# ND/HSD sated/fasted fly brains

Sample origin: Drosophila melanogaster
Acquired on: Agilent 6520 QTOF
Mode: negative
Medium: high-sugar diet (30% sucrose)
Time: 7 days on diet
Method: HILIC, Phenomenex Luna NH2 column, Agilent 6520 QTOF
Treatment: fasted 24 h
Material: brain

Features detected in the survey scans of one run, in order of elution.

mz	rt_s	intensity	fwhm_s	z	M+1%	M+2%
352.241	148	1.2e3	10	-	-	-
149.006	148	1.0e3	16	-	-	-
315.266	148	7.8e2	21	-	-	-
396.212	148	7.6e2	14	-	-	-
693.977	148	7.2e2	15	-	-	-
1008.027	148	7.2e2	8	-	-	-
185.151	148	6.9e2	16	-	-	-
155.104	148	6.6e2	17	-	-	-
212.074	149	1.7e3	27	-	-	-
156.948	149	1.7e3	48	-	-	-
712.493	149	1.0e3	11	1	56	-
159.082	149	9.8e2	15	-	-	-
344.238	149	9.2e2	16	-	-	-
352.856	149	9.2e2	12	-	-	-
382.215	149	7.9e2	6	-	-	-
137.935	149	7.5e2	13	-	-	-
581.959	149	6.6e2	17	-	-	-
155.946	150	2.0e3	17	-	-	-
336.899	150	1.4e3	11	-	-	-
605.997	150	1.2e3	20	-	-	-
239.057	150	1.0e3	6	-	-	-
236.175	150	8.3e2	8	-	-	-
138.018	150	8.2e2	49	-	-	-
659.497	150	8.1e2	9	-	-	-
386.821	150	6.6e2	15	-	-	-
120.038	151	1.9e3	28	-	-	-
866.005	151	1.4e3	15	-	-	-
161.027	151	1.2e3	13	-	-	-
326.232	151	1.2e3	8	-	-	-
208.071	151	1.1e3	5	-	-	-
409.308	151	1.0e3	6	-	-	-
285.048	151	9.2e2	7	-	-	-
1008.041	151	8.1e2	10	-	-	-
173.077	151	7.5e2	24	-	-	-
212.129	151	6.8e2	11	-	-	-
130.089	151	6.8e2	10	-	-	-
322.208	151	6.5e2	21	-	-	-
179.074	152	1.7e3	5	-	-	-
940.000	152	1.3e3	15	-	-	-
177.063	152	1.1e3	10	-	-	-
962.997	152	9.7e2	16	-	-	-
319.150	152	7.9e2	10	-	-	-
1031.978	153	1.5e3	17	1	35	-
258.920	153	1.3e3	14	-	-	-
827.985	153	1.2e3	16	-	-	-
1010.026	153	1.2e3	17	-	-	-
211.131	153	1.1e3	11	-	-	-
807.992	153	9.6e2	59	-	-	-
230.094	153	9.4e2	12	-	-	-
1036.057	153	8.7e2	25	-	-	-
133.051	153	7.7e2	5	-	-	-
855.978	154	1.5e3	16	-	-	-
994.028	154	1.5e3	14	-	-	-
496.342	154	9.7e2	6	-	-	-
279.162	154	9.1e2	6	-	-	-
236.179	155	1.5e3	5	-	-	-
345.243	155	8.2e2	10	-	-	-
152.036	155	6.3e2	23	-	-	-
671.465	156	1.8e3	6	-	-	-
768.543	156	1.4e3	7	-	-	-
673.476	156	1.2e3	7	-	-	-
896.016	156	9.7e2	15	-	-	-
345.249	156	8.6e2	9	-	-	-
784.581	156	7.5e2	5	-	-	-
782.574	156	7.4e2	8	-	-	-
838.556	157	1.8e3	6	-	-	-
697.482	157	1.8e3	10	1	61	-
388.270	157	1.7e3	7	-	-	-
804.572	157	1.7e3	6	1	55	71
762.527	157	1.4e3	6	-	-	-
828.566	157	1.3e3	7	1	56	-
183.147	157	1.3e3	10	-	-	-
830.596	157	1.3e3	6	-	-	-
756.556	157	1.3e3	8	1	61	-
802.560	157	1.2e3	4	1	72	-
1042.038	157	1.2e3	24	-	-	-
279.171	157	1.1e3	5	-	-	-
832.596	157	1.0e3	8	-	-	-
706.995	157	9.8e2	60	-	-	-
984.996	157	9.4e2	21	-	-	-
794.009	157	8.8e2	55	-	-	-
826.540	157	7.8e2	7	1	69	-
217.098	158	1.8e3	4	-	-	-
230.091	158	1.6e3	11	-	-	-
317.219	158	1.5e3	8	-	-	-
812.542	158	1.5e3	7	1	51	-
848.605	158	1.5e3	10	1	40	-
852.539	158	8.2e2	10	1	58	-
731.555	158	6.7e2	10	-	-	-
151.040	159	1.6e3	10	-	-	-
854.555	159	8.6e2	11	-	-	-
695.462	159	8.4e2	12	-	-	-
721.478	159	6.7e2	6	-	-	-
506.324	160	1.6e3	6	-	-	-
480.307	160	1.6e3	6	-	-	-
616.326	160	1.5e3	7	1	46	-
478.291	160	1.4e3	7	1	48	-
550.315	160	8.5e2	6	-	-	-
460.256	160	7.5e2	5	-	-	-
386.814	160	7.5e2	10	-	-	-
133.053	160	7.5e2	9	-	-	-
595.538	160	7.0e2	11	-	-	-
457.231	160	7.0e2	7	-	-	-
878.556	160	6.8e2	12	-	-	-
408.220	160	6.6e2	8	-	-	-
588.298	161	2.0e3	5	-	-	-
504.308	161	1.9e3	6	1	34	-
590.311	161	1.7e3	5	-	-	-
515.308	161	7.4e2	9	-	-	-
431.219	161	7.4e2	7	-	-	-
437.266	161	7.3e2	4	-	-	-
279.247	162	1.8e3	9	-	-	-
526.314	162	1.7e3	7	-	-	-
530.300	162	1.3e3	6	1	36	-
194.080	162	1.1e3	9	-	-	-
212.909	162	8.4e2	15	-	-	-
352.859	163	6.3e2	12	-	-	-
346.178	164	9.1e2	4	-	-	-
718.525	164	8.6e2	9	-	-	-
247.049	164	8.5e2	4	-	-	-
712.488	165	1.9e3	6	-	-	-
193.064	165	1.2e3	9	-	-	-
697.297	165	1.0e3	6	1	29	-
254.245	165	9.6e2	8	-	-	-
176.928	165	9.1e2	34	-	-	-
138.937	165	6.9e2	5	-	-	-
319.150	165	6.6e2	6	-	-	-
784.492	166	1.1e3	8	1	44	-
186.975	166	9.8e2	10	-	-	-
623.568	166	8.4e2	10	-	-	-
333.130	166	6.3e2	12	-	-	-
232.923	167	1.5e3	15	-	-	-
651.599	167	8.9e2	10	-	-	-
215.050	167	7.1e2	6	-	-	-
270.880	168	1.5e3	8	-	-	-
818.577	168	7.3e2	13	-	-	-
804.488	169	7.3e2	10	1	49	-
750.549	169	6.8e2	6	-	-	-
826.521	170	1.7e3	13	1	32	47
752.551	170	1.1e3	7	-	-	-
811.530	170	7.6e2	9	-	-	-
285.042	171	7.3e2	8	-	-	-
764.514	171	7.0e2	9	-	-	-
824.513	172	1.1e3	13	-	-	-
253.215	172	1.1e3	10	-	-	-
796.482	172	7.2e2	11	-	-	-
674.506	173	1.7e3	8	1	46	-
676.523	173	1.5e3	5	1	55	-
696.498	173	7.3e2	7	-	-	-
797.509	174	1.5e3	11	-	-	-
684.461	174	1.2e3	7	-	-	-
822.503	174	8.4e2	9	-	-	-
798.503	176	1.6e3	10	1	39	76
156.945	176	1.2e3	12	-	-	-
176.052	178	1.2e3	7	-	-	-
241.216	178	6.6e2	9	-	-	-
636.413	179	2.0e3	10	1	31	-
624.567	179	7.4e2	8	-	-	-
111.020	179	6.8e2	28	-	-	-
205.159	180	1.3e3	20	-	-	-
282.277	180	1.2e3	23	-	-	-
336.328	180	1.0e3	7	-	-	-
233.044	180	8.0e2	28	-	-	-
254.905	181	1.2e3	70	-	-	-
294.242	182	7.4e2	20	-	-	-
300.268	182	7.1e2	19	-	-	-
199.169	183	9.0e2	8	-	-	-
727.985	183	6.9e2	11	-	-	-
1010.567	183	6.6e2	9	-	-	-
356.282	184	7.0e2	10	-	-	-
285.045	185	1.1e3	22	-	-	-
292.888	185	8.1e2	23	-	-	-
237.098	185	6.9e2	19	-	-	-
709.525	186	1.8e3	12	-	-	-
725.502	186	6.6e2	16	-	-	-
235.181	187	1.8e3	26	-	-	-
210.913	187	1.8e3	36	-	-	-
609.379	187	9.8e2	10	-	-	-
579.349	187	7.3e2	12	-	-	-
697.297	188	1.2e3	23	-	-	-
908.053	188	6.6e2	43	-	-	-
681.494	190	1.4e3	15	1	64	29
138.940	190	9.6e2	52	-	-	-
697.468	190	7.8e2	13	-	-	-
388.815	190	7.4e2	22	-	-	-
296.262	190	7.2e2	8	-	-	-
193.057	191	1.3e3	21	-	-	-
199.171	191	7.7e2	5	-	-	-
168.962	192	6.4e2	21	-	-	-
417.247	192	6.3e2	9	-	-	-
653.465	193	7.8e2	6	1	48	-
236.176	193	6.5e2	24	-	-	-
386.817	194	6.8e2	28	-	-	-
156.947	195	1.6e3	135	-	-	-
527.304	195	1.0e3	11	1	40	-
266.088	195	8.0e2	29	-	-	-
964.770	195	7.3e2	11	1	74	-
185.154	195	6.7e2	15	-	-	-
605.995	195	6.5e2	37	-	-	-
270.879	196	1.8e3	59	-	-	-
326.109	196	1.3e3	27	-	-	-
701.530	196	8.3e2	13	-	-	-
302.065	198	1.8e3	20	-	-	-
336.898	198	1.2e3	24	-	-	-
597.338	198	1.2e3	14	-	-	-
677.523	198	1.1e3	12	1	54	-
304.061	198	8.4e2	13	-	-	-
176.930	198	7.9e2	9	-	-	-
176.980	199	1.2e3	13	-	-	-
199.170	199	9.5e2	13	-	-	-
990.789	199	8.0e2	18	1	43	70
94.981	199	7.5e2	57	-	-	-
966.790	200	8.6e2	27	-	-	-
237.098	200	7.5e2	21	-	-	-
604.456	200	7.4e2	11	-	-	-
135.971	200	6.9e2	21	-	-	-
243.063	201	9.7e2	31	-	-	-
281.033	201	7.0e2	25	-	-	-
279.038	202	1.9e3	27	-	-	-
233.046	202	1.1e3	26	-	-	-
508.338	202	1.1e3	12	1	29	-
649.491	203	9.6e2	13	1	35	-
675.506	203	8.1e2	9	-	-	-
967.790	203	6.6e2	25	-	-	-
506.320	204	7.9e2	15	-	-	-
247.044	205	1.9e3	9	-	-	-
615.535	205	8.1e2	17	1	50	41
279.236	205	7.4e2	13	-	-	-
112.986	206	9.0e2	18	-	-	-
969.009	206	8.1e2	8	-	-	-
488.310	206	6.7e2	15	-	-	-
508.331	207	8.8e2	5	-	-	-
284.264	207	7.0e2	14	-	-	-
800.538	208	1.2e3	16	1	49	-
273.076	208	7.1e2	8	-	-	-
284.268	208	6.9e2	21	-	-	-
959.609	208	6.4e2	9	-	-	-
786.562	209	1.3e3	14	-	-	-
518.261	209	7.6e2	16	-	-	-
230.986	209	7.6e2	10	-	-	-
540.265	209	7.2e2	15	-	-	-
801.556	209	6.9e2	10	1	76	-
502.291	210	1.7e3	14	-	-	-
356.134	210	1.6e3	13	-	-	-
798.529	210	1.2e3	14	-	-	-
538.260	210	9.4e2	13	-	-	-
552.225	210	8.3e2	6	-	-	-
784.554	210	7.8e2	18	1	57	-
194.079	210	7.5e2	18	-	-	-
247.041	211	1.9e3	8	-	-	-
258.920	211	1.7e3	21	-	-	-
235.180	211	1.4e3	24	-	-	-
690.548	211	1.1e3	14	-	-	-
629.465	211	9.1e2	6	-	-	-
957.600	211	8.8e2	8	-	-	-
578.253	211	8.5e2	15	-	-	-
560.292	211	7.8e2	9	-	-	-
796.515	211	7.1e2	7	-	-	-
516.249	213	1.2e3	17	-	-	-
955.577	213	8.2e2	11	1	71	91
594.225	213	7.7e2	11	-	-	-
438.297	213	7.3e2	9	-	-	-
554.236	213	6.5e2	11	-	-	-
576.243	214	8.8e2	6	-	-	-
600.514	214	8.2e2	30	-	-	-
652.247	214	6.6e2	14	-	-	-
558.275	215	7.7e2	14	-	-	-
818.578	215	7.7e2	24	-	-	-
768.530	216	1.7e3	14	-	-	-
534.239	216	1.4e3	13	-	-	-
552.230	216	9.7e2	9	1	47	-
464.282	216	9.5e2	9	-	-	-
510.231	216	6.4e2	17	-	-	-
816.569	217	8.1e2	37	1	60	-
929.559	217	8.1e2	10	-	-	-
757.575	217	6.3e2	12	-	-	-
196.037	218	1.4e3	16	-	-	-
277.216	218	1.2e3	15	-	-	-
514.234	218	1.2e3	17	-	-	-
770.553	218	1.1e3	10	-	-	-
754.568	218	8.5e2	20	-	-	-
840.567	218	7.1e2	14	-	-	-
784.542	218	6.7e2	14	-	-	-
158.125	218	6.6e2	54	-	-	-
258.919	219	1.3e3	6	-	-	-
550.217	219	9.7e2	16	-	-	-
1031.980	219	8.3e2	135	-	-	-
727.992	219	7.8e2	54	-	-	-
295.996	219	7.0e2	12	-	-	-
253.021	219	6.4e2	24	-	-	-
392.113	220	1.0e3	21	-	-	-
818.575	220	9.0e2	42	-	-	-
698.506	220	6.7e2	18	1	43	-
438.293	220	6.4e2	4	-	-	-
210.920	221	1.6e3	15	-	-	-
472.244	221	1.6e3	15	-	-	-
258.922	221	1.6e3	13	-	-	-
488.216	221	6.8e2	6	-	-	-
758.591	221	6.8e2	18	-	-	-
669.289	222	7.5e2	11	-	-	-
480.482	223	8.8e2	18	-	-	-
349.242	223	7.7e2	9	-	-	-
473.281	224	1.2e3	15	-	-	-
821.400	224	8.8e2	14	-	-	-
335.226	224	8.8e2	13	-	-	-
138.019	224	7.3e2	9	-	-	-
409.271	224	7.0e2	6	-	-	-
465.469	224	6.5e2	7	-	-	-
844.580	224	6.3e2	16	-	-	-
210.916	225	1.6e3	9	-	-	-
176.928	225	9.0e2	36	-	-	-
705.561	227	1.7e3	17	1	31	-
820.395	227	1.6e3	14	-	-	-
242.077	227	1.4e3	37	-	-	-
395.248	227	1.4e3	16	-	-	-
212.074	227	9.0e2	44	-	-	-
690.557	227	7.5e2	14	-	-	-
480.489	227	7.1e2	7	-	-	-
337.896	227	6.3e2	42	-	-	-
352.851	228	6.3e2	10	-	-	-
199.169	229	9.3e2	26	-	-	-
217.029	229	8.2e2	6	-	-	-
807.984	229	8.0e2	13	-	-	-
738.227	229	7.9e2	16	-	-	-
439.273	229	7.3e2	9	-	-	-
351.220	230	1.6e3	15	1	27	-
842.429	230	9.1e2	16	-	-	-
112.984	230	7.5e2	12	-	-	-
479.483	231	1.6e3	21	-	-	-
737.224	232	1.4e3	15	-	-	-
718.523	232	9.1e2	9	-	-	-
971.570	232	8.1e2	11	1	60	-
768.499	233	1.1e3	6	-	-	-
569.265	233	8.5e2	18	-	-	-
281.256	233	8.3e2	18	-	-	-
620.333	233	8.3e2	14	-	-	-
425.254	234	1.8e3	22	-	-	-
469.277	234	9.4e2	11	-	-	-
475.354	235	1.3e3	17	-	-	-
421.402	236	1.5e3	29	-	-	-
613.346	236	8.6e2	20	-	-	-
209.070	236	6.8e2	5	-	-	-
230.987	236	6.5e2	19	-	-	-
1016.989	237	7.4e2	62	-	-	-
368.976	238	1.2e3	15	-	-	-
192.070	238	6.5e2	17	-	-	-
150.937	239	8.0e2	17	-	-	-
233.044	240	1.2e3	34	-	-	-
793.501	240	8.4e2	13	-	-	-
212.075	240	7.0e2	7	-	-	-
750.533	240	6.7e2	19	-	-	-
247.048	241	1.0e3	10	-	-	-
152.930	242	8.3e2	9	-	-	-
469.282	242	7.8e2	10	-	-	-
722.502	242	7.3e2	12	-	-	-
256.238	242	6.5e2	30	-	-	-
757.505	242	6.3e2	7	1	62	-
285.045	243	1.3e3	28	-	-	-
410.407	243	1.1e3	16	-	-	-
606.000	243	7.4e2	23	-	-	-
459.395	243	6.3e2	18	-	-	-
465.434	244	1.9e3	14	-	-	-
749.524	244	1.9e3	16	-	-	-
323.190	244	1.5e3	16	1	24	-
176.982	244	1.3e3	66	-	-	-
435.082	244	9.2e2	9	-	-	-
411.240	244	9.0e2	21	-	-	-
455.266	244	6.7e2	9	-	-	-
292.890	245	1.2e3	69	-	-	-
259.920	245	7.3e2	12	-	-	-
271.084	245	6.7e2	70	-	-	-
367.220	246	1.3e3	23	-	-	-
397.226	247	1.7e3	16	-	-	-
467.146	247	1.1e3	13	-	-	-
419.387	247	7.6e2	18	-	-	-
257.925	247	7.1e2	17	-	-	-
441.252	248	1.0e3	18	-	-	-
134.972	248	9.3e2	47	-	-	-
138.939	248	8.8e2	44	-	-	-
429.350	248	7.1e2	15	-	-	-
152.935	248	6.7e2	15	-	-	-
431.362	249	7.6e2	19	-	-	-
818.565	249	7.4e2	5	-	-	-
466.431	249	7.0e2	9	-	-	-
176.929	250	9.5e2	29	-	-	-
212.072	250	8.1e2	14	-	-	-
397.394	250	7.9e2	17	-	-	-
349.204	251	8.7e2	7	-	-	-
129.092	252	1.0e3	44	-	-	-
234.920	252	6.8e2	21	-	-	-
247.045	253	1.8e3	9	-	-	-
513.164	253	1.7e3	17	-	-	-
969.002	253	8.2e2	17	-	-	-
438.404	253	7.5e2	13	-	-	-
807.993	253	7.2e2	31	-	-	-
210.919	254	1.9e3	38	-	-	-
121.029	254	1.3e3	30	-	-	-
150.934	254	9.0e2	12	-	-	-
265.295	254	7.6e2	13	-	-	-
605.996	254	6.5e2	16	-	-	-
